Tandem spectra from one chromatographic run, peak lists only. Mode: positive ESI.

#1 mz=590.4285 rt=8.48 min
# M/Z  int
209.1188  186
211.1547  211
245.2293  183
268.2564  183
278.1959  252
311.2619  209
313.2089  268
315.2030  193
331.2211  266
337.2396  202
349.2280  222
355.0739  199
470.3460  190
503.3692  238
529.3934  211
530.3467  289
531.3293  312
565.9857  186
569.5386  999
570.5339  905
571.5334  202
588.3617  254

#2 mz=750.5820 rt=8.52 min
# M/Z  int
184.0712  44
209.1887  38
277.2241  61
313.2798  46
337.2709  62
338.2740  46
433.3010  57
474.3814  135
475.3884  35
498.3602  30
507.3963  31
512.3608  135
563.5160  44
564.5054  39
575.4999  63
577.5107  42
590.4788  32
691.3109  182
692.3016  38
747.5629  32
748.5602  38
750.5798  999

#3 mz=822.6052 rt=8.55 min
# M/Z  int
184.0764  128
191.1094  78
236.1503  85
269.1878  72
393.3166  189
411.3298  818
412.3314  233
413.3326  75
498.3720  138
525.3707  72
563.3949  78
652.4727  172
719.5556  70
733.5236  100
734.4958  69
735.5389  184
736.5382  129
762.5025  108
772.5632  74
788.6357  83
820.5045  68
822.6121  999

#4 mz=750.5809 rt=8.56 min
# M/Z  int
184.0718  44
236.1573  41
360.3235  33
388.2027  42
408.3330  38
430.7090  34
467.3768  64
474.3764  212
507.4008  43
512.3599  42
512.8983  38
513.3607  43
563.4957  46
577.5131  68
605.5515  37
691.3153  43
731.5723  33
732.5837  47
736.5938  43
748.4830  37
748.5613  70
750.5809  999

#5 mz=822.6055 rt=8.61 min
# M/Z  int
184.0755  126
214.1133  61
229.1412  70
419.2398  62
498.3790  126
590.3680  62
637.4724  81
673.4601  65
679.6622  72
719.5432  111
733.5150  78
735.5369  999
735.6135  62
736.5449  366
737.5312  153
762.4937  195
763.5194  267
764.5353  135
770.5427  62
790.5775  131
818.5117  65
822.6109  485

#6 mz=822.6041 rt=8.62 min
# M/Z  int
184.0710  128
236.1501  52
251.2417  50
392.2004  49
467.3747  53
517.3474  49
609.3970  51
637.4780  78
719.5433  125
733.5118  65
735.5366  999
736.5397  541
737.5285  72
761.5225  54
762.4976  412
763.5197  142
764.5387  79
766.5120  55
772.5652  50
788.5630  50
820.6387  84
822.6076  533

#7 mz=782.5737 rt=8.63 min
# M/Z  int
184.0747  808
195.0049  279
472.3537  689
473.3672  249
474.3824  999
475.3733  245
485.3175  264
510.3404  268
522.5239  230
577.5280  245
589.5212  429
694.4826  672
695.5153  241
732.5717  691
733.5750  249
748.5665  654
764.5674  434
765.5821  297
766.5593  253
779.5090  237
780.5780  526
782.5771  811

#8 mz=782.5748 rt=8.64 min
# M/Z  int
184.0716  831
236.1565  145
256.9626  182
260.1427  158
454.3830  163
472.3592  232
474.3724  569
475.3822  205
522.5211  293
528.3760  150
554.4078  191
589.4100  175
626.4616  217
628.4843  192
697.4577  298
748.5764  465
749.5756  358
764.5673  479
779.4637  197
780.5988  382
780.6449  186
782.5727  999

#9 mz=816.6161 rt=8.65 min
# M/Z  int
184.0705  510
474.3845  573
628.4769  545
629.4710  177
666.4970  172
727.5206  199
728.5240  816
729.5247  362
748.5650  363
750.5762  212
751.5801  198
757.5118  146
766.5789  275
767.5914  179
784.5820  179
785.5921  157
798.6302  159
813.5082  400
813.6133  274
814.5083  264
814.5914  266
816.6135  999

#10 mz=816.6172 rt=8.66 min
# M/Z  int
184.0746  999
390.2453  121
474.3846  433
628.4797  469
629.4725  211
637.4621  133
666.4875  107
667.5035  107
727.5074  231
728.5253  779
729.5138  322
730.5401  155
748.5655  164
750.5902  281
751.5815  127
766.5747  183
784.5879  125
785.5925  180
798.6130  128
813.5149  163
814.5362  143
816.6227  690

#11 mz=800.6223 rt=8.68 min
# M/Z  int
184.0731  999
185.0794  80
474.3754  141
475.3786  44
628.4804  79
682.5240  300
683.5283  139
732.5751  114
733.5842  67
750.5873  370
751.5919  203
752.5901  48
764.6032  78
768.5966  39
780.5536  74
781.5571  57
782.6091  56
800.6172  61

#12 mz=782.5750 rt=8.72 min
# M/Z  int
184.0740  999
184.1376  48
185.0757  100
208.0002  55
423.3571  49
474.3777  91
522.5170  81
526.3482  74
652.4839  57
680.5155  56
685.5115  49
708.5016  219
734.5841  55
746.5576  89
748.5693  152
750.5878  53
764.5602  185
765.5708  58
766.5826  95
779.4711  61
780.5743  139
782.5814  282

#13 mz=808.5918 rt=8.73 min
# M/Z  int
184.0694  249
323.1376  152
428.2670  249
498.3836  158
499.3749  166
510.3426  302
552.3896  181
553.4074  171
601.4124  143
659.3246  157
685.5107  159
690.4862  219
702.4780  149
718.4911  194
719.4995  219
720.4984  999
721.5114  487
722.5281  214
745.4709  203
751.4439  167
774.5853  776
790.5782  188

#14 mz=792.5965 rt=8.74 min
# M/Z  int
184.0742  552
236.1490  162
480.3713  71
495.3474  83
498.3757  157
499.3791  90
502.4052  70
512.3602  182
513.3675  99
530.3674  63
604.5386  76
652.4776  284
653.4814  170
692.5056  156
756.5721  264
757.5768  211
774.5848  999
775.5883  564
776.5912  292
789.5700  122
790.5967  105
792.5978  596

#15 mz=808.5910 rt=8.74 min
# M/Z  int
184.0755  239
428.2703  128
480.3630  137
498.3799  210
539.3773  138
539.4075  153
577.5211  133
630.4995  123
652.4641  127
719.5131  121
720.5039  999
721.5182  165
722.4869  162
756.5640  190
757.5856  129
774.5835  333
775.5944  227
790.5864  368
806.4481  125
806.5617  337
806.6202  196
808.5893  306

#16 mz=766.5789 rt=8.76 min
# M/Z  int
470.3459  345
472.3681  119
474.3819  152
484.3311  310
485.3256  121
626.4635  183
627.4557  206
666.5005  116
676.4740  120
677.4883  167
683.4852  237
728.5399  157
730.5596  869
731.5596  391
732.5688  152
746.5518  461
747.5560  255
748.5717  999
749.5716  544
764.5713  359
764.6233  134
766.5762  650

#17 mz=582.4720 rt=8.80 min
# M/Z  int
225.1744  35
311.2920  214
312.2953  66
368.3522  999
369.3518  106
376.2978  35
391.2100  33
394.3618  70
450.4315  42
521.3865  36
548.3934  32
579.3815  31

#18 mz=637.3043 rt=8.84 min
# M/Z  int
192.1101  19
206.1111  18
239.0456  19
260.9860  32
301.1644  24
319.1052  17
337.0236  176
338.0381  19
352.2791  17
355.0314  32
363.1713  26
393.0859  360
394.0879  67
395.0967  35
449.1641  58
469.1151  40
496.3061  20
525.1917  38
634.6267  17
635.4426  53
635.5433  18
637.3057  999

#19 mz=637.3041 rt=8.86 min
# M/Z  int
190.0413  26
259.1651  19
261.0023  26
266.1715  26
307.1775  25
337.0223  116
340.2679  25
345.2567  20
363.1707  22
364.1738  28
379.3000  20
392.2691  18
393.0867  218
394.0899  40
413.0487  21
482.1419  26
491.3507  19
525.2013  20
581.2435  18
635.4297  32
635.7233  20
637.3065  999

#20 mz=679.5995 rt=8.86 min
# M/Z  int
288.2550  156
347.3059  228
348.3319  166
365.3148  999
368.3004  152
377.3191  201
379.3407  212
383.3292  425
385.3088  197
386.2950  160
397.3445  373
398.3459  211
401.3325  285
413.3455  159
563.4999  156
637.3026  587
659.2910  852
660.2904  333
661.3032  160
676.4866  155
677.2953  286
679.5925  497

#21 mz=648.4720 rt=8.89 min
# M/Z  int
237.2163  274
239.2405  274
265.2458  268
305.2429  274
308.2629  295
351.3034  359
362.1969  244
363.2462  498
447.3312  284
456.2159  284
509.4459  335
549.4896  504
551.4963  325
568.4337  433
569.4382  457
590.4039  999
591.4308  295
630.5050  376
632.4518  264
645.4541  539
646.4147  511
646.4642  284

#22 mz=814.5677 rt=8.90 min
# M/Z  int
184.0727  999
185.0765  78
219.1714  62
474.3828  73
513.3724  104
577.5166  85
614.4768  69
628.4672  132
635.4712  113
711.5193  124
725.5044  92
727.5036  441
728.5218  245
729.5309  215
730.5651  85
731.5604  60
748.5773  82
750.5713  77
766.5695  82
811.5902  64
812.5947  157
812.6282  182

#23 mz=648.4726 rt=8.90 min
# M/Z  int
163.0594  654
184.0709  553
251.1745  414
299.2071  393
314.2827  441
335.2971  367
336.2726  420
337.1096  622
338.3364  404
365.3165  367
399.3535  372
403.2893  351
477.4072  388
530.4012  330
547.4103  361
550.4854  324
568.4108  999
590.4091  696
617.4702  361
645.4607  526
646.4728  617
646.5147  404

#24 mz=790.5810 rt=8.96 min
# M/Z  int
184.0704  85
480.3669  76
498.3820  181
499.3821  41
510.3465  81
511.3425  56
512.3528  61
528.3555  154
529.3508  60
652.4736  116
653.4738  45
685.4995  148
756.5673  72
757.5712  40
758.5872  38
772.5740  205
773.5804  193
774.5833  201
775.5962  67
787.6072  46
788.5581  46
790.5826  999

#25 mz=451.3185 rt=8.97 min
# M/Z  int
179.0376  77
180.0926  115
199.1367  112
309.1432  102
321.2390  114
326.2233  91
362.1286  118
394.3497  118
395.1329  48
417.3367  85
448.2822  132
451.3219  999

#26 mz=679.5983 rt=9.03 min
# M/Z  int
219.1384  156
275.1226  102
289.1902  106
293.1368  217
337.3222  101
365.3136  395
366.2983  229
379.3340  96
380.3169  148
383.2334  110
383.3280  114
384.3292  169
385.3144  106
386.2832  102
397.3383  261
433.3564  119
445.2596  111
505.2836  199
617.4059  262
618.4047  97
664.5771  113
677.4240  999

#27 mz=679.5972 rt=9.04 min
# M/Z  int
178.1694  211
265.2506  171
275.1283  135
311.1547  227
347.3008  201
348.3071  137
365.3155  241
367.2496  124
379.3287  220
380.3284  151
383.3288  382
385.3070  209
386.3144  141
397.3447  190
440.7413  124
505.2738  245
563.5084  181
564.5073  153
617.4009  765
618.4028  284
677.4186  999
679.6013  246

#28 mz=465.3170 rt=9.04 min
# M/Z  int
215.0304  152
231.2116  193
236.1448  161
247.1107  131
255.2070  131
267.0866  123
270.7910  129
270.8593  137
291.1596  112
299.0504  161
351.1762  183
352.1774  112
353.1970  780
364.1660  153
391.2117  129
398.7910  135
417.3187  114
442.3134  163
446.2705  153
447.2911  146
463.2956  264
465.3146  999

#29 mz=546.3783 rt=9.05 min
# M/Z  int
169.1100  52
183.0694  47
185.0789  48
199.0902  39
221.0817  54
265.1025  40
271.2404  40
292.3024  47
365.1962  43
377.1940  86
432.2360  77
433.2381  70
434.2486  233
435.2500  40
437.2111  97
463.2913  40
473.3973  40
489.3155  56
490.3207  66
544.3638  178
544.4218  67
546.3766  999

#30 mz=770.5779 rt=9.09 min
# M/Z  int
184.0748  385
275.2338  179
280.2639  508
292.2642  150
474.3788  499
475.3769  141
494.3458  166
498.3744  163
554.4926  235
572.5101  354
629.4823  194
631.5637  825
632.5665  265
661.3033  190
681.4689  248
732.5717  360
733.5734  145
750.5862  999
751.5911  676
752.5978  194
756.5743  591
768.5948  503

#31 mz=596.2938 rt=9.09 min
# M/Z  int
206.1071  19
221.0740  20
245.1305  20
251.1441  19
257.2295  22
261.1352  22
261.2233  39
273.0547  16
285.0209  25
288.0048  18
303.1655  20
311.2754  18
313.2838  22
331.2968  38
339.3124  24
396.3730  32
479.2935  16
497.2758  60
593.3980  35
594.4096  56
594.6176  32
596.2927  999

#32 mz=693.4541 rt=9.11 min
# M/Z  int
211.0949  75
227.1248  117
249.1065  54
377.3123  62
378.3037  59
380.3150  101
395.3280  52
409.1909  48
412.2565  54
437.2118  115
443.2602  45
505.3549  149
549.4886  387
550.4927  259
551.4952  135
552.5083  113
592.5406  76
689.4739  50
690.5169  53
691.4320  118
691.5079  496
693.4510  999

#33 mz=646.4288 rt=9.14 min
# M/Z  int
196.1952  47
207.1404  55
216.1363  34
234.1220  35
234.1516  70
244.1272  34
262.1439  71
280.1551  147
391.2042  67
400.2439  37
422.1818  56
474.2810  133
534.3070  159
535.3010  74
536.3160  33
549.4744  46
551.5204  34
585.4121  35
586.4028  151
587.4005  136
644.4282  50
646.4327  999

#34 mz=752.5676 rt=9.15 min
# M/Z  int
184.0742  410
236.1480  157
237.1549  147
245.2281  176
257.2243  234
274.2545  407
281.2682  225
474.3800  330
475.3757  183
496.3600  178
514.3691  183
536.4824  149
537.4936  187
554.4872  305
563.5005  352
732.5714  999
733.5817  810
734.5850  263
735.6056  245
736.6146  307
737.6108  185
750.5866  559

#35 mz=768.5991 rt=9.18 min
# M/Z  int
236.1506  115
418.3251  97
474.3772  724
475.3793  184
476.3775  120
494.3516  97
512.3542  98
513.3631  135
577.5256  119
625.5162  95
628.4861  194
629.4870  144
631.5659  629
732.5725  326
733.5804  314
748.5731  367
750.5881  999
751.5879  545
752.5875  123
764.5580  96
765.5592  111
768.5977  590

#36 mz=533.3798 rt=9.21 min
# M/Z  int
179.1022  72
195.1004  168
196.1035  78
227.1305  78
232.1742  132
241.2007  100
267.0030  73
267.2161  120
268.3020  112
274.2523  90
282.2750  112
333.2578  80
333.2995  106
337.3974  74
340.3009  266
347.7846  125
361.2283  103
392.0667  74
448.2458  100
451.3276  83
508.3791  111
533.3772  999

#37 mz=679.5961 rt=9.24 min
# M/Z  int
303.3043  466
321.3132  429
322.3128  185
337.3226  191
338.3445  676
339.3448  999
340.3467  344
351.2997  183
365.3110  529
367.2983  340
377.3111  197
380.3369  250
383.3266  438
384.3329  195
385.3091  178
397.3389  376
411.3528  237
491.3717  281
537.4893  234
677.4616  210
677.5621  200
679.5939  544

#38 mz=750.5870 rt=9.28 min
# M/Z  int
236.1520  57
337.2787  37
413.2644  201
414.2674  54
454.3460  51
472.3606  279
473.3737  68
474.3761  69
478.3490  46
496.3625  107
497.3643  101
563.4938  81
575.4972  42
577.5107  43
578.5142  36
659.4798  42
732.5764  999
733.5811  537
734.5770  188
748.4808  41
748.5630  48
750.5787  60

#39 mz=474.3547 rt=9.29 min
# M/Z  int
173.0780  38
209.0813  39
218.8171  33
229.1252  57
231.2145  58
240.1122  57
250.1080  103
251.1096  42
253.0618  43
262.0500  40
286.1455  53
296.7898  30
306.2032  40
325.2527  35
340.1999  34
340.2351  43
362.2283  477
363.2325  203
417.3911  32
445.2946  40
472.4809  48
474.3525  999

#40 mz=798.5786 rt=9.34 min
# M/Z  int
184.0737  441
185.0776  85
195.0018  80
264.2418  41
265.2513  33
279.1570  84
301.1425  102
391.2785  34
413.2655  999
414.2667  37
474.3566  39
538.4969  34
591.4960  35
595.4773  40
603.5403  36
617.4601  77
625.5082  61
711.5167  35
712.5179  43
796.5225  38
796.5942  45
798.5707  106

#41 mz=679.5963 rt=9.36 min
# M/Z  int
278.2141  265
289.1945  511
311.2870  461
339.2973  308
347.3041  296
363.2053  352
365.3139  800
366.2979  354
367.3011  440
377.3121  325
379.3352  449
383.3262  999
384.3340  306
385.3072  391
399.3511  236
401.3352  248
477.3213  596
537.4834  345
563.4933  372
676.2845  267
677.4915  509
679.5950  457

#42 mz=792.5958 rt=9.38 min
# M/Z  int
236.1504  163
480.3702  115
494.3477  165
496.3697  138
498.3790  217
499.3809  77
512.3566  336
513.3637  102
536.5045  72
603.5375  121
604.5440  79
703.5132  233
704.5103  238
705.5152  78
706.5131  74
758.5966  365
759.5851  256
774.5891  545
775.5891  273
776.5984  90
789.5208  89
790.5476  999

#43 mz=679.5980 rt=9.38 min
# M/Z  int
312.1834  200
319.3129  232
339.2997  252
347.3010  261
365.3166  571
366.3122  413
377.3169  291
379.3326  390
383.3305  521
384.3234  193
396.3310  295
397.3383  202
402.3364  211
411.3518  218
477.3138  676
537.4866  999
538.4784  374
676.9344  206
677.4190  320
677.4752  529
677.6893  218
679.5983  341

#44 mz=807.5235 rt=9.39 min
# M/Z  int
184.0725  243
241.0672  81
261.1415  71
301.1512  88
388.2303  69
413.2697  248
414.2649  330
497.3599  70
507.3651  69
534.2653  88
575.4880  86
719.5065  154
774.5797  141
789.5127  999
789.9552  81
790.5157  519
790.6275  78
791.5159  265
804.6050  92
804.6762  72
805.6226  132
807.5319  421

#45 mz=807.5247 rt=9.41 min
# M/Z  int
184.0763  199
259.1571  93
261.1472  91
321.1791  100
339.2877  178
413.2611  285
533.2712  98
536.3668  91
551.3898  95
605.5293  86
666.4224  96
703.4853  194
720.5279  117
776.5883  102
789.5076  999
790.5164  833
791.5300  200
791.5555  194
805.5051  127
805.6132  170
805.6684  120
807.5182  465

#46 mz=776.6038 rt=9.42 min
# M/Z  int
184.0744  457
236.1565  48
478.3506  30
480.3654  56
496.3705  155
497.3652  52
498.3808  135
603.5264  38
631.5684  63
632.5716  158
633.5704  44
758.5919  999
759.5935  467
760.6177  107
773.6055  39
774.5689  43
776.5994  36

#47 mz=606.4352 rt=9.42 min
# M/Z  int
189.1275  99
189.1731  81
207.1340  72
217.1243  236
218.1268  258
235.1332  408
236.1368  183
258.1523  559
276.1628  966
277.1638  245
293.2179  95
322.1651  999
336.1831  299
364.1796  160
367.2171  82
382.1857  246
406.3196  107
408.2972  74
434.2883  444
435.2882  213
448.3070  94
494.3089  157

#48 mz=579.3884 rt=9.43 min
# M/Z  int
193.0854  34
203.9720  45
211.0903  48
217.1598  34
247.1097  42
259.1515  40
265.1379  50
269.2083  50
281.1686  164
293.2439  68
295.2805  35
299.2187  95
307.2291  40
321.2036  42
326.3119  39
349.3487  33
391.2961  48
467.2586  49
497.4686  33
577.3657  59
577.4374  82
579.3879  999

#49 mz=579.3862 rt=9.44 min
# M/Z  int
235.2472  48
250.0709  51
275.0870  47
281.1651  89
281.1874  71
286.1790  55
299.2220  225
322.2127  120
357.2771  55
369.2908  71
382.2658  40
404.3266  50
409.1884  55
467.2585  143
468.3098  59
521.3204  90
531.7286  78
575.4265  47
577.2408  54
577.3076  46
577.3718  184
579.3872  999

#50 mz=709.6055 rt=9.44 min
# M/Z  int
239.2325  356
282.2784  283
297.2965  210
337.2700  194
377.3130  220
395.3277  270
415.2269  177
431.3586  196
510.2739  169
549.4850  174
563.4951  196
564.5046  396
565.5175  999
566.5141  852
567.5275  253
571.4670  910
572.4753  187
591.5283  253
693.5117  166
707.4618  229
707.6271  373
709.6141  197

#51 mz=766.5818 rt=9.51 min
# M/Z  int
184.0725  76
203.1285  42
236.1484  72
456.3645  64
474.3773  464
475.3846  145
494.3567  40
510.3485  63
511.3495  58
528.3468  73
577.5197  56
628.4801  148
661.5023  113
668.5129  68
732.5844  155
733.5723  72
748.5724  231
749.5730  124
750.5886  330
751.5916  108
764.5474  52
766.5829  999

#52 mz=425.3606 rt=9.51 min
# M/Z  int
226.2184  40
258.1179  41
264.1493  25
287.1971  27
287.2665  27
294.0720  20
296.1429  19
299.1685  103
301.1092  19
314.1853  185
315.1872  26
325.1747  25
326.8947  21
343.1313  26
355.2241  19
355.2520  24
356.2325  20
369.1353  19
370.2450  102
393.2619  21
423.2205  20
425.3609  999

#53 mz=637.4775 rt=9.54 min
# M/Z  int
206.1323  177
223.1445  999
254.2407  219
269.1500  715
270.1458  188
281.2709  182
283.2626  226
307.2030  211
335.2914  290
353.2161  295
364.2675  374
381.2791  697
382.2948  275
423.2900  257
441.2833  312
465.3309  890
466.3513  213
493.4166  213
553.4102  241
577.4585  366
579.4595  297
637.4741  295

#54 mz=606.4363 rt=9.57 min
# M/Z  int
192.0684  40
217.1202  57
245.1155  33
276.1576  340
277.1626  44
280.1531  46
304.1561  302
305.1533  41
322.1642  999
323.1671  127
324.1673  54
388.2796  64
416.2744  63
434.2890  182
435.2882  54
436.2927  30
494.3076  32
546.4263  51
547.4157  54
603.3973  33
606.4335  147

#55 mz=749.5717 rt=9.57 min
# M/Z  int
306.3147  165
325.3319  119
472.3647  297
473.3672  141
474.3813  361
486.3456  137
496.3672  169
512.3547  182
514.3736  127
550.5179  125
551.5203  625
552.5253  290
563.5060  140
577.5223  135
605.5432  160
606.5471  184
732.5750  734
733.5778  517
734.5931  216
747.5181  153
747.5704  803
749.5762  999

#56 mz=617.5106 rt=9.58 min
# M/Z  int
205.1934  153
207.1133  184
259.2525  164
264.2741  121
265.2524  146
268.0715  130
288.1766  130
293.1108  128
309.1904  127
318.1568  148
325.2327  123
390.2133  178
423.1891  136
426.3319  137
459.2244  191
579.5274  150
588.4322  123
588.4724  191
614.5826  145
615.4170  207
615.4700  557
617.5121  999

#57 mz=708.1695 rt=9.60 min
# M/Z  int
223.0656  177
224.0662  183
225.0432  164
285.0089  154
287.0057  171
299.0616  170
300.0584  115
301.0505  110
355.0700  135
356.0686  262
357.0685  481
358.0670  285
375.0859  127
431.0948  99
432.0782  122
563.5007  434
564.5064  359
565.5120  448
705.4796  97
705.5247  139
706.5197  145
708.1715  999

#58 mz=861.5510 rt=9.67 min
# M/Z  int
415.1745  999
416.1762  300
471.2371  828
472.2388  287
473.2497  69
527.3015  738
528.3030  311
529.3061  99
563.2288  213
564.2336  109
581.2428  92
583.3561  88
619.2877  126
620.2916  76
675.3556  162
731.4138  183
732.4239  113
787.4683  61
800.5300  62
801.5412  50
859.5623  45
861.5519  208

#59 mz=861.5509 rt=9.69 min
# M/Z  int
415.1768  999
416.1798  225
417.1789  51
471.2379  739
472.2409  213
527.2993  831
528.3021  285
529.3026  86
563.2268  260
564.2272  56
581.2347  49
583.3593  79
584.3629  35
619.2906  224
620.2955  70
675.3571  126
676.3514  47
731.4117  122
732.4197  54
787.4803  48
800.5257  46
861.5526  113

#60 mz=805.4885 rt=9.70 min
# M/Z  int
183.1231  116
184.0691  121
205.1243  139
241.1649  122
275.1966  134
309.1331  111
415.1743  961
416.1805  369
433.1729  122
471.2379  582
472.2392  469
473.2392  150
527.2981  999
528.3016  202
619.2849  322
731.4056  275
732.4326  139
774.5757  139
803.5458  169
803.5896  116
803.6207  131
805.4772  158

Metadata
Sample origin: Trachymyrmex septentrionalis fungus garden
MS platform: maXis
Sample: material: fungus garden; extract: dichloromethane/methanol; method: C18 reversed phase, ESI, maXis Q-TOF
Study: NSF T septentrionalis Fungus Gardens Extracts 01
